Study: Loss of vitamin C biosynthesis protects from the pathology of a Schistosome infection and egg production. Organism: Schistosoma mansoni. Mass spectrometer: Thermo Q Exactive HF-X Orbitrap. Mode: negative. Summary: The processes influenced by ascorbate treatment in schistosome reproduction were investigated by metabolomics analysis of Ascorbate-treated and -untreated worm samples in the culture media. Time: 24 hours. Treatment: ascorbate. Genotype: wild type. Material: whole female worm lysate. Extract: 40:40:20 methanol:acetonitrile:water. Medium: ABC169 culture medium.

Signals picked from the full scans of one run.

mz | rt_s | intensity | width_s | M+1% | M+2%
255.035 | 373 | 9.0e4 | 16 | - | -
167.024 | 373 | 8.5e4 | 17 | - | -
318.061 | 374 | 2.8e5 | 15 | - | -
79.957 | 374 | 2.7e5 | 11 | - | -
260.036 | 374 | 1.5e5 | 22 | - | -
227.079 | 374 | 1.2e5 | 9 | - | -
320.058 | 374 | 1.2e5 | 9 | - | -
214.003 | 374 | 1.1e5 | 35 | - | -
156.994 | 374 | 1.0e5 | 9 | - | -
426.941 | 374 | 9.5e4 | 18 | - | -
341.065 | 375 | 7.6e5 | 14 | 17 | 34
112.040 | 375 | 2.9e5 | 31 | - | -
187.038 | 375 | 2.8e5 | 19 | - | -
210.044 | 375 | 2.7e5 | 15 | - | -
164.039 | 375 | 1.6e5 | 34 | - | -
164.012 | 375 | 1.4e5 | 17 | - | -
279.233 | 375 | 1.4e5 | 20 | - | -
355.006 | 375 | 1.2e5 | 44 | - | -
238.109 | 375 | 1.1e5 | 19 | - | -
300.492 | 375 | 1.1e5 | 30 | - | -
144.002 | 375 | 9.8e4 | 6 | - | -
77.830 | 375 | 8.9e4 | 41 | - | -
74.962 | 375 | 8.4e4 | 20 | - | -
142.051 | 377 | 7.2e5 | 35 | - | -
217.083 | 377 | 5.4e5 | 11 | - | -
167.021 | 377 | 4.7e5 | 25 | - | -
296.054 | 377 | 3.0e5 | 17 | - | -
322.069 | 377 | 2.6e5 | 20 | - | -
353.009 | 377 | 2.0e5 | 22 | - | -
212.033 | 377 | 2.0e5 | 15 | - | -
172.015 | 377 | 1.8e5 | 10 | - | -
543.186 | 377 | 1.7e5 | 16 | - | -
139.004 | 377 | 1.1e5 | 7 | - | -
164.980 | 377 | 1.0e5 | 33 | - | -
114.059 | 378 | 6.7e5 | 9 | - | -
196.059 | 378 | 6.4e5 | 10 | - | -
114.048 | 378 | 3.7e5 | 6 | - | -
191.067 | 378 | 1.7e5 | 18 | - | -
154.049 | 378 | 1.5e5 | 16 | - | -
109.041 | 378 | 1.3e5 | 41 | - | -
520.183 | 378 | 1.3e5 | 14 | - | -
283.256 | 378 | 1.0e5 | 12 | - | -
299.043 | 378 | 8.3e4 | 12 | - | -
114.033 | 379 | 2.0e6 | 8 | 5 | -
114.058 | 379 | 9.1e5 | 8 | - | -
114.060 | 379 | 3.2e5 | 15 | - | -
405.120 | 379 | 1.5e5 | 14 | - | -
144.992 | 379 | 1.4e5 | 52 | - | -
148.018 | 379 | 1.2e5 | 14 | - | -
370.980 | 379 | 1.0e5 | 11 | - | -
101.061 | 380 | 2.2e6 | 22 | - | -
114.079 | 380 | 2.1e6 | 15 | 5 | -
114.054 | 380 | 1.0e6 | 11 | - | -
249.920 | 380 | 1.4e5 | 10 | - | -
317.147 | 380 | 9.1e4 | 7 | - | -
237.089 | 381 | 1.2e6 | 18 | - | -
237.086 | 381 | 5.4e5 | 15 | - | -
258.182 | 381 | 4.6e5 | 15 | - | -
176.826 | 381 | 3.7e5 | 11 | - | -
114.050 | 381 | 2.7e5 | 17 | - | -
571.104 | 381 | 1.7e5 | 15 | - | -
435.139 | 381 | 1.6e5 | 14 | - | -
185.082 | 381 | 1.4e5 | 15 | - | -
127.040 | 381 | 9.1e4 | 59 | - | -
79.958 | 382 | 4.8e5 | 14 | - | -
112.986 | 382 | 3.8e5 | 104 | - | -
199.170 | 382 | 2.9e5 | 28 | - | -
237.102 | 382 | 2.1e5 | 10 | - | -
275.048 | 382 | 1.9e5 | 18 | - | -
158.082 | 382 | 1.1e5 | 39 | - | -
475.190 | 383 | 1.0e6 | 11 | 23 | 10
283.030 | 383 | 2.8e5 | 30 | - | -
195.811 | 383 | 2.5e5 | 7 | - | -
297.244 | 383 | 2.5e5 | 51 | - | -
555.131 | 383 | 2.1e5 | 16 | - | -
255.157 | 383 | 1.2e5 | 48 | - | -
411.057 | 383 | 1.2e5 | 23 | - | -
237.062 | 383 | 1.1e5 | 8 | - | -
96.009 | 385 | 1.8e5 | 27 | - | -
129.092 | 385 | 1.6e5 | 53 | - | -
185.994 | 385 | 1.1e5 | 11 | - | -
298.051 | 385 | 1.0e5 | 17 | - | -
557.127 | 385 | 8.9e4 | 10 | - | -
513.146 | 386 | 1.3e6 | 13 | 20 | 18
142.999 | 386 | 8.6e5 | 8 | - | -
238.089 | 386 | 4.3e5 | 13 | - | -
238.092 | 386 | 4.1e5 | 15 | - | -
458.182 | 386 | 3.8e5 | 11 | - | -
757.253 | 386 | 2.5e5 | 9 | - | -
425.141 | 386 | 1.8e5 | 9 | - | -
367.106 | 387 | 1.1e6 | 10 | 19 | -
172.832 | 387 | 7.5e5 | 17 | - | -
259.074 | 387 | 6.8e5 | 17 | 9 | -
417.155 | 387 | 6.5e5 | 10 | 20 | -
366.109 | 387 | 3.0e5 | 9 | - | -
388.116 | 387 | 1.4e5 | 9 | - | -
329.147 | 387 | 1.2e5 | 8 | - | -
167.837 | 387 | 8.3e4 | 8 | - | -
319.095 | 388 | 6.7e5 | 14 | - | -
237.025 | 388 | 6.5e5 | 16 | - | -
308.099 | 388 | 2.4e5 | 8 | - | -
271.228 | 388 | 1.2e5 | 27 | - | -
94.030 | 388 | 1.1e5 | 27 | - | -
164.035 | 388 | 1.0e5 | 46 | - | -
265.095 | 388 | 9.9e4 | 6 | - | -
404.133 | 388 | 9.8e4 | 7 | - | -
162.839 | 389 | 7.0e5 | 7 | - | -
160.842 | 389 | 6.7e5 | 8 | - | -
197.808 | 389 | 3.2e5 | 15 | - | -
335.069 | 389 | 2.5e5 | 14 | - | -
164.836 | 389 | 2.3e5 | 5 | - | -
227.165 | 389 | 9.8e4 | 45 | - | -
141.020 | 389 | 9.0e4 | 10 | - | -
85.004 | 390 | 2.8e5 | 105 | - | -
162.020 | 390 | 1.0e5 | 18 | - | -
158.061 | 390 | 1.0e5 | 18 | - | -
256.060 | 391 | 2.2e6 | 19 | 9 | 31
142.998 | 391 | 6.8e5 | 6 | - | -
178.823 | 391 | 1.4e5 | 29 | - | -
119.032 | 391 | 1.2e5 | 19 | - | -
112.004 | 391 | 9.3e4 | 17 | - | -
144.067 | 391 | 8.7e4 | 27 | - | -
159.030 | 391 | 8.3e4 | 14 | - | -
237.095 | 393 | 5.9e5 | 10 | - | -
113.024 | 393 | 5.4e5 | 25 | - | -
141.048 | 393 | 2.3e5 | 18 | - | -
180.060 | 393 | 1.2e5 | 13 | - | -
282.033 | 393 | 9.4e4 | 19 | - | -
115.004 | 393 | 8.5e4 | 15 | - | -
71.014 | 394 | 3.8e5 | 21 | - | -
141.013 | 394 | 1.5e5 | 14 | - | -
141.020 | 394 | 1.5e5 | 17 | - | -
215.091 | 394 | 1.4e5 | 25 | - | -
215.027 | 394 | 1.3e5 | 19 | - | -
100.004 | 394 | 9.1e4 | 42 | - | -
216.036 | 395 | 9.6e5 | 21 | 21 | -
142.020 | 395 | 7.2e5 | 38 | - | -
223.020 | 395 | 2.0e5 | 29 | - | -
215.039 | 395 | 1.1e5 | 16 | - | -
174.992 | 396 | 4.2e5 | 23 | - | -
176.981 | 396 | 2.0e5 | 25 | - | -
199.134 | 396 | 1.9e5 | 49 | - | -
214.976 | 396 | 1.4e5 | 11 | - | -
185.057 | 396 | 1.1e5 | 18 | - | -
234.976 | 396 | 9.2e4 | 25 | - | -
192.881 | 396 | 9.1e4 | 13 | - | -
141.056 | 396 | 8.5e4 | 18 | - | -
175.828 | 397 | 2.7e5 | 30 | - | -
131.071 | 397 | 1.3e5 | 9 | - | -
172.872 | 397 | 1.2e5 | 14 | - | -
219.034 | 397 | 1.1e5 | 15 | - | -
176.826 | 398 | 1.2e6 | 30 | - | -
173.831 | 398 | 9.0e5 | 24 | - | -
142.998 | 398 | 6.8e5 | 5 | - | -
202.026 | 398 | 6.2e5 | 15 | 16 | -
208.986 | 398 | 4.8e5 | 31 | 12 | -
218.033 | 398 | 3.7e5 | 18 | - | -
244.965 | 398 | 2.8e5 | 14 | - | -
236.992 | 398 | 2.4e5 | 31 | - | -
170.791 | 398 | 2.0e5 | 11 | - | -
143.021 | 398 | 1.6e5 | 18 | - | -
172.788 | 398 | 1.3e5 | 9 | - | -
220.996 | 398 | 1.0e5 | 14 | - | -
240.970 | 399 | 5.5e5 | 17 | 11 | 81
278.044 | 399 | 2.2e5 | 11 | - | -
138.988 | 399 | 1.4e5 | 26 | - | -
194.878 | 399 | 1.2e5 | 8 | - | -
319.926 | 399 | 1.1e5 | 10 | - | -
255.997 | 399 | 1.0e5 | 7 | - | -
284.052 | 399 | 8.3e4 | 9 | - | -
313.934 | 401 | 5.1e5 | 9 | - | -
202.049 | 401 | 2.3e5 | 11 | - | -
256.094 | 401 | 1.8e5 | 7 | - | -
253.999 | 401 | 1.8e5 | 11 | - | -
322.078 | 401 | 1.5e5 | 9 | - | -
299.006 | 401 | 1.5e5 | 16 | - | -
218.023 | 401 | 1.2e5 | 13 | - | -
338.056 | 401 | 1.1e5 | 10 | - | -
144.030 | 401 | 1.0e5 | 24 | - | -
315.930 | 402 | 6.8e5 | 9 | 8 | 48
262.070 | 402 | 5.0e5 | 11 | 14 | -
146.046 | 402 | 3.6e5 | 7 | - | -
141.048 | 402 | 2.5e5 | 17 | - | -
163.040 | 402 | 2.4e5 | 15 | - | -
192.959 | 402 | 2.1e5 | 25 | - | -
119.050 | 402 | 1.6e5 | 10 | - | -
337.045 | 402 | 1.5e5 | 7 | - | -
141.013 | 402 | 1.1e5 | 18 | - | -
193.013 | 402 | 1.0e5 | 10 | - | -
127.001 | 402 | 9.8e4 | 30 | - | -
157.037 | 403 | 1.8e6 | 9 | 6 | -
142.998 | 403 | 6.3e5 | 8 | - | -
238.025 | 403 | 5.5e5 | 11 | 11 | 29
180.069 | 403 | 4.5e5 | 6 | - | -
137.036 | 403 | 3.1e5 | 8 | - | -
180.023 | 403 | 1.7e5 | 13 | - | -
168.838 | 403 | 1.6e5 | 14 | - | -
180.071 | 403 | 1.5e5 | 7 | - | -
141.021 | 403 | 1.3e5 | 15 | - | -
176.829 | 403 | 1.2e5 | 31 | - | -
